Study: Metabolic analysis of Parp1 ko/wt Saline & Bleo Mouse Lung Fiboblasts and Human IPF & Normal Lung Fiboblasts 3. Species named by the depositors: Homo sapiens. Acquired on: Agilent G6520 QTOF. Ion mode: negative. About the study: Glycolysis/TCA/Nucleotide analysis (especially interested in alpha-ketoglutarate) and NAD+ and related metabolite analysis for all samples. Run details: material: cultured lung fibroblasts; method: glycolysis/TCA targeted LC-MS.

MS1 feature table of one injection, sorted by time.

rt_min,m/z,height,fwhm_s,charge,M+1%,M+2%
30.19,286.913,1.5e3,17,-,-,-
30.21,174.956,7.6e2,4,-,-,-
30.21,279.232,5.8e2,8,-,-,-
30.23,92.927,7.1e2,50,-,-,-
30.24,253.218,1.2e3,16,-,-,-
30.26,174.990,9.4e2,49,-,-,-
30.26,305.018,9.2e2,15,-,-,-
30.29,192.957,6.4e2,27,-,-,-
30.29,345.011,5.8e2,14,-,-,-
30.29,286.103,5.6e2,28,-,-,-
30.31,209.069,8.3e2,27,-,-,-
30.31,173.957,7.9e2,70,-,-,-
30.31,1046.000,7.9e2,7,-,-,-
30.31,211.064,5.6e2,38,-,-,-
30.33,325.016,9.4e2,15,-,-,-
30.33,265.149,8.9e2,42,-,-,-
30.33,183.005,6.5e2,18,-,-,-
30.33,225.078,6.2e2,8,-,-,-
30.33,94.924,6.1e2,33,-,-,-
30.33,757.979,6.0e2,35,-,-,-
30.34,796.020,8.0e2,42,-,-,-
30.34,171.100,7.5e2,18,-,-,-
30.34,347.007,7.4e2,4,-,-,-
30.38,223.019,6.8e2,32,-,-,-
30.39,199.167,7.4e2,29,-,-,-
30.39,269.248,7.0e2,10,-,-,-
30.39,271.156,6.5e2,33,-,-,-
30.41,728.995,1.3e3,112,-,-,-
30.41,312.910,7.0e2,8,-,-,-
30.41,423.087,6.1e2,16,-,-,-
30.43,263.053,1.1e3,36,-,-,-
30.43,312.907,1.0e3,117,-,-,-
30.43,177.038,7.5e2,13,-,-,-
30.44,347.012,6.6e2,11,-,-,-
30.44,150.938,6.0e2,6,-,-,-
30.46,1010.020,5.8e2,115,-,-,-
30.48,281.247,1.5e3,102,-,-,-
30.48,339.030,7.6e2,20,-,-,-
30.49,603.957,7.6e2,56,-,-,-
30.49,593.976,6.7e2,7,-,-,-
